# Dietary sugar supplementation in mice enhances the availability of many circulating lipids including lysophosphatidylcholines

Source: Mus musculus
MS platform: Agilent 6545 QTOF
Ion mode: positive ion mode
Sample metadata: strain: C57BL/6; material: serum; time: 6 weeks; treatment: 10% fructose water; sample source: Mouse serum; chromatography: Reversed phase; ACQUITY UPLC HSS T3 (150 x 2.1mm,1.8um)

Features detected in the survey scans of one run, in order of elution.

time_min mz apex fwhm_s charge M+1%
17.44 1570.2 1.3e3 6 1 109
17.44 1212.9 1.2e3 4 1 51
17.44 796.6 1.1e3 5 1 44
17.44 890.5 7.6e2 7 1 65
17.44 814.5 6.6e2 6 1 53
17.44 572.4 5.0e2 75 - -
17.44 1030.5 4.7e2 10 - -
17.44 968.6 4.2e2 5 - -
17.44 159.0 3.1e2 3 - -
17.45 1212.4 9.2e2 5 1 103
17.45 1008.5 8.2e2 10 1 51
17.45 530.4 6.4e2 7 1 54
17.45 1618.2 3.4e2 5 - -
17.46 184.1 8.3e2 13 - -
17.46 1226.4 3.5e2 4 - -
17.47 1237.9 1.1e3 5 - -
17.47 1238.4 9.4e2 4 - -
17.47 1237.4 6.6e2 5 - -
17.47 820.6 6.1e2 16 - -
17.47 752.6 3.9e2 6 - -
17.47 894.6 3.5e2 4 - -
17.48 821.6 1.0e3 6 1 49
17.48 1642.2 9.4e2 5 1 112
17.48 822.1 9.3e2 5 - -
17.48 836.7 3.6e2 5 - -
17.48 1574.0 3.2e2 3 - -
17.48 673.6 3.0e2 3 - -
17.49 1238.9 4.6e2 4 - -
17.50 1596.2 3.5e2 5 - -
17.51 868.7 1.2e3 7 - -
17.51 814.6 1.2e3 8 - -
17.51 550.6 1.1e3 10 - -
17.51 854.6 1.0e3 7 1 51
17.51 794.6 6.2e2 10 - -
17.51 1169.2 5.8e2 7 - -
17.51 1168.7 3.8e2 8 - -
17.51 1574.5 3.0e2 3 - -
17.51 651.6 2.9e2 5 - -
17.52 742.0 7.2e2 3 - -
17.52 1623.2 2.5e2 5 - -
